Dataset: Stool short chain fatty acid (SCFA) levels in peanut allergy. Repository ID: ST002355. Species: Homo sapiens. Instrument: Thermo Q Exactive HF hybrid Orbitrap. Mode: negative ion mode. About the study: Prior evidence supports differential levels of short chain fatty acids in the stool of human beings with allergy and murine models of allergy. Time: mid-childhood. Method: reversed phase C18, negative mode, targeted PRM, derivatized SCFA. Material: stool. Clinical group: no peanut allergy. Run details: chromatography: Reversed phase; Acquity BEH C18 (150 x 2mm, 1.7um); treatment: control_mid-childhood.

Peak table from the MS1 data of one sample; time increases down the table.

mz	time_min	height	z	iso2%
368.8898	8.15	1.2e4	-	-
286.9084	8.15	1.1e4	-	-
230.8998	8.15	5.9e3	-	-
191.1073	8.15	5.2e3	-	-
350.8587	8.15	5.0e3	-	-
308.9165	8.15	1.4e4	-	-
320.8911	8.15	1.1e4	-	-
343.8672	8.15	1.0e4	-	-
372.9022	8.15	7.9e3	-	-
325.8624	8.15	7.6e3	-	-
218.9821	8.15	7.5e3	-	-
181.0158	8.15	5.8e3	-	-
420.8417	8.16	1.1e4	-	-
180.8991	8.16	9.4e3	-	-
394.8914	8.16	8.6e3	-	-
233.9466	8.16	8.3e3	-	-
159.9810	8.16	6.5e3	-	-
223.9023	8.16	5.8e3	-	-
187.8884	8.16	4.7e3	-	-
174.9964	8.16	7.9e3	-	-
351.9694	8.16	6.5e3	-	-
462.8795	8.16	6.3e3	-	-
177.0398	8.16	4.1e3	-	-
230.1355	8.16	2.1e4	-	-
307.8907	8.16	1.1e4	-	-
302.8993	8.16	9.9e3	-	-
196.9758	8.16	7.2e3	-	-
264.0627	8.17	1.6e4	-	-
180.9229	8.17	9.9e3	-	-
464.8790	8.17	6.5e3	-	-
283.9134	8.17	1.6e4	-	-
154.9897	8.17	9.2e3	-	-
198.9223	8.18	1.6e4	-	-
325.0323	8.18	1.3e4	-	-
163.9406	8.18	8.4e3	-	-
200.9192	8.18	9.5e3	-	-
395.0202	8.19	2.2e4	-	-
335.0332	8.19	1.8e4	-	-
300.9321	8.19	1.5e4	-	-
222.6887	8.19	1.4e4	-	-
324.0878	8.19	1.1e4	-	-
400.0146	8.19	2.0e4	-	-
165.0549	8.19	1.8e4	-	-
368.0347	8.19	1.5e4	-	-
361.9983	8.19	1.3e4	-	-
196.9465	8.20	2.1e4	-	-
289.1001	8.20	2.0e4	-	-
154.9274	8.20	1.8e4	-	-
427.9885	8.20	1.7e4	-	-
401.9257	8.20	1.6e4	-	-
361.0824	8.20	1.6e4	-	-
375.8782	8.20	1.6e4	-	-
264.0782	8.20	1.5e4	-	-
362.9414	8.20	1.3e4	-	-
162.8926	8.20	1.2e4	-	-
186.9289	8.20	2.1e4	-	-
349.9723	8.20	1.7e4	-	-
234.9117	8.20	1.3e4	-	-
328.0360	8.20	1.2e4	-	-
199.9358	8.20	1.1e4	-	-
317.0037	8.21	2.1e4	-	-
394.8913	8.21	1.7e4	-	-
243.9467	8.21	1.5e4	-	-
436.0220	8.21	1.5e4	-	-
366.0351	8.21	1.3e4	-	-
227.9812	8.21	1.2e4	-	-
187.9413	8.21	1.1e4	-	-
367.0110	8.22	1.7e4	-	-
200.9191	8.22	1.3e4	-	-
201.9059	8.22	1.1e4	-	-
434.9986	8.23	2.0e4	-	-
362.8759	8.23	1.8e4	-	-
317.9514	8.23	1.4e4	-	-
338.9901	8.23	1.8e4	-	-
334.9118	8.23	1.1e4	-	-
202.9180	8.23	5.8e3	-	-
458.1436	8.24	2.2e4	-	-
320.9769	8.24	2.1e4	-	-
407.2808	8.24	1.6e4	-	-
307.8907	8.24	1.1e4	-	-
267.9089	8.24	1.1e4	-	-
273.9186	8.24	1.1e4	-	-
197.9398	8.24	9.4e3	-	-
174.9143	8.24	9.2e3	-	-
246.9652	8.24	8.8e3	-	-
418.1262	8.24	6.0e3	-	-
453.2864	8.24	1.7e4	1	-
232.7636	8.24	1.1e4	-	-
356.0788	8.24	1.1e4	-	-
180.9229	8.24	8.7e3	-	-
343.1223	8.24	5.6e3	-	-
154.9228	8.25	1.2e4	-	-
159.8930	8.25	6.2e3	-	-
187.0138	8.25	5.1e3	-	-
207.9840	8.25	4.7e3	-	-
199.9392	8.25	4.6e3	-	-
199.9209	8.25	1.5e4	-	-
279.9548	8.25	9.0e3	-	-
444.1030	8.25	8.3e3	-	-
239.1287	8.25	5.8e3	-	-
210.9833	8.25	5.8e3	-	-
179.0344	8.25	5.6e3	-	-
300.0679	8.25	5.1e3	-	-
183.9126	8.25	4.6e3	-	-
244.9477	8.25	4.6e3	-	-
325.9066	8.25	4.5e3	-	-
204.9365	8.25	4.4e3	-	-
252.0126	8.26	1.7e4	-	-
370.8867	8.26	7.5e3	-	-
188.9070	8.26	6.5e3	-	-
213.9183	8.26	6.1e3	-	-
321.9428	8.26	5.1e3	-	-
310.8623	8.26	4.4e3	-	-
433.8370	8.26	4.4e3	-	-
176.9514	8.26	8.5e3	-	-
188.9326	8.26	7.6e3	-	-
225.9154	8.26	6.5e3	-	-
309.1533	8.26	5.0e3	-	-
159.8685	8.26	4.4e3	-	-
184.8892	8.27	5.0e3	-	-
267.0464	8.27	4.2e3	-	-
154.8976	8.27	3.9e3	-	-
222.1483	8.27	3.7e3	-	-
226.9178	8.27	8.2e3	-	-
157.8715	8.27	7.0e3	-	-
311.9347	8.27	6.7e3	-	-
163.0393	8.27	4.7e3	-	-
248.8911	8.27	3.9e3	-	-
180.0408	8.27	7.4e3	-	-
355.1589	8.27	7.2e3	-	-
199.0971	8.27	5.5e3	-	-
187.8882	8.27	5.4e3	-	-
391.8972	8.27	3.8e3	-	-
241.8825	8.28	1.2e4	-	-
462.8796	8.28	4.2e3	-	-
445.1119	8.28	1.0e4	-	-
436.1533	8.28	5.3e3	-	-
365.8894	8.28	4.4e3	-	-
294.9859	8.28	4.2e3	-	-
257.8192	8.28	3.7e3	-	-
156.9245	8.29	4.7e3	-	-
168.0295	8.29	3.9e3	-	-
242.8745	8.29	3.9e3	-	-
235.9904	8.29	8.5e3	-	-
411.8940	8.29	5.8e3	-	-
350.8587	8.29	5.2e3	-	-
310.1604	8.29	4.6e3	-	-
268.9072	8.29	3.9e3	-	-
379.1565	8.30	4.4e3	-	-
187.0970	8.31	1.3e4	-	-
313.1119	8.31	8.4e3	-	-
444.8915	8.31	4.6e3	-	-
295.8820	8.31	3.9e3	-	-
244.9854	8.31	6.7e3	-	-
323.0573	8.32	5.6e3	-	-
352.0790	8.32	4.9e3	-	-
375.8443	8.32	4.4e3	-	-
297.1168	8.32	4.1e3	-	-
271.9213	8.32	2.0e4	-	-
228.1603	8.32	1.6e4	-	-
253.9551	8.32	1.7e4	-	-
266.9241	8.32	1.4e4	-	-
196.9464	8.32	1.3e4	-	-
299.0266	8.32	1.2e4	-	-
393.0822	8.32	9.1e3	-	-
309.8798	8.32	7.5e3	-	-
324.8590	8.32	4.1e3	-	-
343.8938	8.32	3.9e3	-	-
398.0845	8.32	3.8e3	-	-
198.9661	8.32	3.8e3	-	-
237.8975	8.33	6.5e3	-	-
307.8563	8.33	5.1e3	-	-
290.8988	8.33	5.0e3	-	-
363.0430	8.33	4.9e3	-	-
160.9146	8.33	4.1e3	-	-
314.8510	8.33	4.0e3	-	-
173.1177	8.33	3.8e3	-	-
235.9902	8.33	8.7e3	-	-
304.9178	8.33	6.5e3	-	-
181.0157	8.33	5.3e3	-	-
249.0300	8.33	4.5e3	-	-
300.0679	8.33	4.5e3	-	-
207.0508	8.33	4.5e3	-	-
248.8871	8.33	4.3e3	-	-
286.9700	8.33	4.1e3	-	-
278.9216	8.33	4.0e3	-	-
265.9108	8.34	2.1e4	-	-
301.9346	8.34	4.2e3	-	-
390.9019	8.34	3.9e3	-	-
256.0731	8.34	9.0e3	-	-
280.0942	8.34	5.8e3	-	-
214.1073	8.34	5.0e3	-	-
340.8864	8.35	3.9e3	-	-
322.8933	8.35	4.3e3	-	-
287.9129	8.35	3.8e3	-	-
292.9871	8.36	6.3e3	-	-
294.9151	8.36	4.7e3	-	-
365.8894	8.36	4.1e3	-	-
499.0992	8.37	2.0e4	-	-
445.2007	8.37	3.9e3	-	-
